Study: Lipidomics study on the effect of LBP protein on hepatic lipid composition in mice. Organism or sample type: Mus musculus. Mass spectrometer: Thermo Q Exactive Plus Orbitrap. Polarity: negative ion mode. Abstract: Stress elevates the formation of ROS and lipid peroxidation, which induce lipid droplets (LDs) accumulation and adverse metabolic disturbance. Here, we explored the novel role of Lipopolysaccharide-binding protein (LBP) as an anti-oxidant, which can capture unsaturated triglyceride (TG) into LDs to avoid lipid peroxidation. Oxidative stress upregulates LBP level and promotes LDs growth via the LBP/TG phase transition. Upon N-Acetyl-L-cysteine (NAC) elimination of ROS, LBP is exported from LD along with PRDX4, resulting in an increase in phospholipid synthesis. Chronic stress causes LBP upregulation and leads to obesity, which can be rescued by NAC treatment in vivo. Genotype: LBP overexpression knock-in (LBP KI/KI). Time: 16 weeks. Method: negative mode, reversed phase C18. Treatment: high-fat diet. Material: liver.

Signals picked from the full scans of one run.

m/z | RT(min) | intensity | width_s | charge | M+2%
214.952 | 0.03 | 4.0e4 | 12 | - | -
728.746 | 0.08 | 3.9e4 | 42 | - | -
644.786 | 0.08 | 3.7e4 | 6 | - | -
203.008 | 0.08 | 3.5e4 | 23 | - | -
514.814 | 0.11 | 4.0e4 | 11 | - | -
301.544 | 0.20 | 4.6e4 | 17 | - | -
215.836 | 0.24 | 3.9e4 | 41 | - | -
472.830 | 0.29 | 1.7e5 | 5 | - | -
336.857 | 0.29 | 1.3e5 | 9 | - | -
321.887 | 0.29 | 3.9e4 | 23 | - | -
318.889 | 0.29 | 3.7e4 | 31 | - | -
207.101 | 0.40 | 3.5e4 | 37 | - | -
534.801 | 0.47 | 3.8e4 | 20 | - | -
215.064 | 0.49 | 4.3e4 | 35 | - | -
215.024 | 0.51 | 4.7e4 | 31 | - | -
588.688 | 0.56 | 3.6e4 | 14 | - | -
656.821 | 0.58 | 4.3e4 | 31 | - | -
644.784 | 0.65 | 5.2e4 | 19 | - | -
232.922 | 0.67 | 8.0e4 | 9 | - | -
215.067 | 0.73 | 4.4e4 | 19 | - | -
217.106 | 0.78 | 3.9e4 | 12 | - | -
269.138 | 0.80 | 4.0e4 | 45 | - | -
214.949 | 0.80 | 3.8e4 | 7 | - | -
656.817 | 0.83 | 3.8e4 | 8 | - | -
294.883 | 0.85 | 1.2e5 | 4 | - | -
225.896 | 0.85 | 5.6e4 | 4 | - | -
238.869 | 0.85 | 5.4e4 | 5 | - | -
215.867 | 0.90 | 2.8e5 | 5 | - | -
441.088 | 0.92 | 2.9e5 | 6 | - | -
549.164 | 0.92 | 2.7e5 | 4 | - | -
383.112 | 0.92 | 2.6e5 | 13 | - | -
352.119 | 0.93 | 3.0e5 | 8 | - | -
336.094 | 0.95 | 2.3e5 | 7 | - | -
212.084 | 0.95 | 2.2e5 | 10 | - | -
207.049 | 1.01 | 2.8e5 | 6 | - | -
265.046 | 1.01 | 2.4e5 | 4 | - | -
443.876 | 1.05 | 3.1e5 | 9 | - | -
260.056 | 1.05 | 2.5e5 | 5 | - | -
257.074 | 1.05 | 2.4e5 | 15 | - | -
487.902 | 1.05 | 2.3e5 | 9 | - | -
502.980 | 1.05 | 1.7e5 | 5 | - | -
459.850 | 1.05 | 1.5e5 | 15 | - | -
599.246 | 1.05 | 1.3e5 | 5 | - | -
384.248 | 1.05 | 1.3e5 | 5 | - | -
354.838 | 1.05 | 1.1e5 | 11 | - | -
212.919 | 1.05 | 1.0e5 | 15 | - | -
246.037 | 1.07 | 2.3e5 | 20 | - | -
308.959 | 1.07 | 2.2e5 | 23 | - | -
361.199 | 1.07 | 2.0e5 | 8 | - | -
416.881 | 1.07 | 1.7e5 | 12 | - | -
511.863 | 1.07 | 1.7e5 | 11 | - | -
471.928 | 1.07 | 1.6e5 | 7 | - | -
369.226 | 1.07 | 1.6e5 | 8 | - | -
332.920 | 1.07 | 1.4e5 | 13 | - | -
595.824 | 1.07 | 1.3e5 | 11 | - | -
454.898 | 1.07 | 1.3e5 | 5 | - | -
338.864 | 1.07 | 9.2e4 | 13 | - | -
216.047 | 1.09 | 2.7e5 | 24 | 1 | -
432.854 | 1.09 | 2.6e5 | 19 | - | -
392.919 | 1.09 | 2.3e5 | 23 | - | -
231.026 | 1.09 | 1.4e5 | 7 | - | -
241.143 | 1.09 | 1.2e5 | 11 | - | -
368.958 | 1.09 | 1.2e5 | 22 | - | -
366.865 | 1.09 | 1.1e5 | 19 | - | -
571.863 | 1.09 | 1.1e5 | 11 | - | -
460.907 | 1.09 | 1.0e5 | 15 | - | -
273.048 | 1.09 | 8.0e4 | 28 | - | -
296.880 | 1.12 | 2.9e5 | 22 | - | -
476.880 | 1.12 | 2.7e5 | 23 | - | -
500.841 | 1.12 | 2.3e5 | 15 | - | -
576.816 | 1.12 | 2.2e5 | 20 | - | -
628.829 | 1.12 | 1.7e5 | 13 | - | -
257.138 | 1.12 | 1.7e5 | 12 | - | -
544.868 | 1.12 | 1.4e5 | 22 | - | -
376.946 | 1.12 | 1.4e5 | 13 | - | -
684.737 | 1.12 | 1.3e5 | 15 | - | -
668.764 | 1.12 | 1.3e5 | 11 | - | -
712.789 | 1.12 | 1.1e5 | 10 | - | -
398.864 | 1.12 | 1.1e5 | 19 | - | -
518.814 | 1.12 | 8.9e4 | 15 | - | -
611.798 | 1.12 | 8.8e4 | 16 | - | -
484.867 | 1.12 | 8.0e4 | 7 | - | -
568.829 | 1.12 | 7.7e4 | 10 | - | -
663.811 | 1.12 | 7.5e4 | 8 | - | -
436.945 | 1.12 | 7.2e4 | 26 | - | -
298.878 | 1.12 | 6.4e4 | 18 | - | -
604.868 | 1.14 | 8.9e4 | 11 | - | -
450.826 | 1.14 | 8.9e4 | 16 | - | -
468.893 | 1.14 | 8.4e4 | 18 | - | -
282.905 | 1.14 | 6.7e4 | 19 | - | -
562.840 | 1.14 | 6.1e4 | 15 | - | -
342.904 | 1.14 | 5.4e4 | 13 | - | -
299.184 | 1.14 | 4.4e4 | 31 | - | -
516.815 | 1.16 | 2.9e5 | 20 | - | -
453.283 | 1.16 | 2.8e5 | 12 | - | -
374.242 | 1.16 | 2.5e5 | 11 | - | -
492.854 | 1.16 | 2.4e5 | 24 | - | -
644.803 | 1.16 | 1.7e5 | 19 | - | -
219.008 | 1.16 | 1.3e5 | 19 | - | -
382.839 | 1.16 | 8.0e4 | 18 | - | -
520.906 | 1.16 | 7.6e4 | 20 | - | -
566.787 | 1.16 | 7.5e4 | 15 | - | -
438.799 | 1.16 | 6.7e4 | 18 | - | -
314.240 | 1.16 | 6.4e4 | 81 | - | -
524.758 | 1.16 | 6.0e4 | 13 | - | -
796.750 | 1.16 | 5.9e4 | 15 | - | -
466.800 | 1.16 | 5.4e4 | 13 | - | -
552.810 | 1.16 | 5.4e4 | 11 | - | -
370.812 | 1.16 | 5.4e4 | 18 | - | -
409.106 | 1.16 | 4.9e4 | 7 | - | -
618.800 | 1.16 | 4.8e4 | 9 | - | -
770.697 | 1.16 | 4.7e4 | 8 | - | -
270.206 | 1.16 | 4.7e4 | 8 | - | -
508.784 | 1.16 | 3.8e4 | 11 | - | -
448.828 | 1.18 | 2.7e5 | 22 | - | -
560.841 | 1.18 | 2.0e5 | 22 | - | -
600.777 | 1.18 | 1.8e5 | 16 | - | -
616.751 | 1.18 | 1.8e5 | 15 | - | -
584.803 | 1.18 | 1.4e5 | 16 | - | -
548.763 | 1.18 | 1.1e5 | 19 | - | -
534.787 | 1.18 | 1.0e5 | 16 | - | -
618.749 | 1.18 | 9.2e4 | 16 | - | -
522.760 | 1.18 | 9.1e4 | 18 | - | -
744.737 | 1.18 | 8.0e4 | 18 | - | -
602.775 | 1.18 | 7.9e4 | 15 | - | -
503.875 | 1.18 | 7.1e4 | 19 | - | -
587.835 | 1.18 | 6.1e4 | 10 | - | -
340.906 | 1.21 | 2.1e5 | 20 | - | -
464.802 | 1.21 | 1.3e5 | 19 | - | -
660.777 | 1.21 | 1.3e5 | 16 | - | -
395.241 | 1.21 | 1.1e5 | 8 | - | -
728.763 | 1.21 | 9.7e4 | 14 | - | -
620.841 | 1.21 | 8.6e4 | 18 | - | -
700.711 | 1.21 | 7.8e4 | 15 | - | -
482.825 | 1.21 | 7.0e4 | 20 | - | -
688.828 | 1.21 | 6.7e4 | 13 | - | -
695.759 | 1.21 | 5.9e4 | 11 | - | -
510.826 | 1.21 | 5.5e4 | 14 | - | -
704.801 | 1.21 | 5.5e4 | 19 | - | -
690.683 | 1.21 | 4.5e4 | 8 | - | -
718.735 | 1.21 | 4.2e4 | 12 | - | -
414.838 | 1.21 | 4.2e4 | 18 | - | -
532.789 | 1.23 | 2.6e5 | 20 | - | -
380.841 | 1.23 | 2.3e5 | 22 | - | -
407.278 | 1.23 | 1.6e5 | 12 | 1 | -
508.828 | 1.23 | 1.3e5 | 18 | - | -
232.021 | 1.23 | 9.2e4 | 24 | - | -
452.919 | 1.23 | 8.6e4 | 22 | - | -
592.789 | 1.23 | 8.4e4 | 15 | - | -
426.865 | 1.23 | 7.2e4 | 19 | - | -
578.814 | 1.23 | 7.2e4 | 20 | - | -
686.735 | 1.23 | 7.0e4 | 11 | - | -
434.852 | 1.23 | 6.5e4 | 12 | - | -
267.112 | 1.23 | 6.2e4 | 7 | - | -
746.736 | 1.23 | 5.8e4 | 12 | - | -
632.725 | 1.23 | 5.3e4 | 14 | - | -
594.788 | 1.23 | 5.1e4 | 11 | - | -
326.930 | 1.23 | 5.1e4 | 16 | - | -
286.852 | 1.23 | 5.0e4 | 15 | - | -
209.153 | 1.23 | 4.9e4 | 8 | - | -
473.236 | 1.23 | 4.7e4 | 11 | - | -
581.237 | 1.23 | 4.6e4 | 5 | - | -
400.862 | 1.23 | 4.2e4 | 16 | - | -
209.117 | 1.23 | 3.9e4 | 14 | - | -
405.187 | 1.23 | 3.6e4 | 5 | - | -
424.867 | 1.25 | 1.8e5 | 20 | - | -
236.104 | 1.25 | 1.7e5 | 10 | - | -
297.151 | 1.25 | 1.4e5 | 11 | - | -
257.174 | 1.25 | 9.3e4 | 38 | - | -
720.733 | 1.25 | 4.1e4 | 8 | - | -
419.190 | 1.25 | 3.9e4 | 7 | - | -
221.153 | 1.27 | 1.0e5 | 12 | - | -
349.107 | 1.27 | 4.8e4 | 11 | - | -
702.709 | 1.27 | 4.4e4 | 15 | - | -
240.131 | 1.27 | 4.3e4 | 14 | - | -
323.184 | 1.27 | 3.7e4 | 14 | - | -
339.252 | 1.30 | 6.1e4 | 24 | - | -
256.945 | 1.30 | 5.4e4 | 18 | - | -
361.236 | 1.30 | 4.9e4 | 11 | - | -
536.880 | 1.32 | 1.0e5 | 20 | - | -
267.961 | 1.32 | 8.0e4 | 28 | - | -
390.237 | 1.32 | 6.6e4 | 10 | - | -
622.812 | 1.32 | 4.6e4 | 16 | - | -
311.184 | 1.32 | 4.5e4 | 22 | - | -
284.997 | 1.32 | 4.1e4 | 11 | - | -
314.904 | 1.34 | 3.6e4 | 19 | - | -
484.823 | 1.34 | 3.6e4 | 9 | - | -
646.773 | 1.34 | 3.5e4 | 14 | - | -
322.164 | 1.37 | 1.5e5 | 11 | - | -
454.889 | 1.37 | 8.9e4 | 27 | - | -
249.148 | 1.37 | 5.5e4 | 15 | - | -
787.207 | 1.37 | 5.4e4 | 9 | - | -
337.236 | 1.37 | 4.8e4 | 16 | - | -
606.221 | 1.37 | 4.7e4 | 10 | - | -
690.799 | 1.37 | 4.2e4 | 8 | - | -
275.167 | 1.39 | 1.1e5 | 10 | - | -
426.837 | 1.39 | 9.7e4 | 27 | - | -
687.272 | 1.39 | 9.4e4 | 12 | - | -
323.167 | 1.39 | 5.9e4 | 8 | - | -
386.903 | 1.39 | 5.5e4 | 18 | - | -
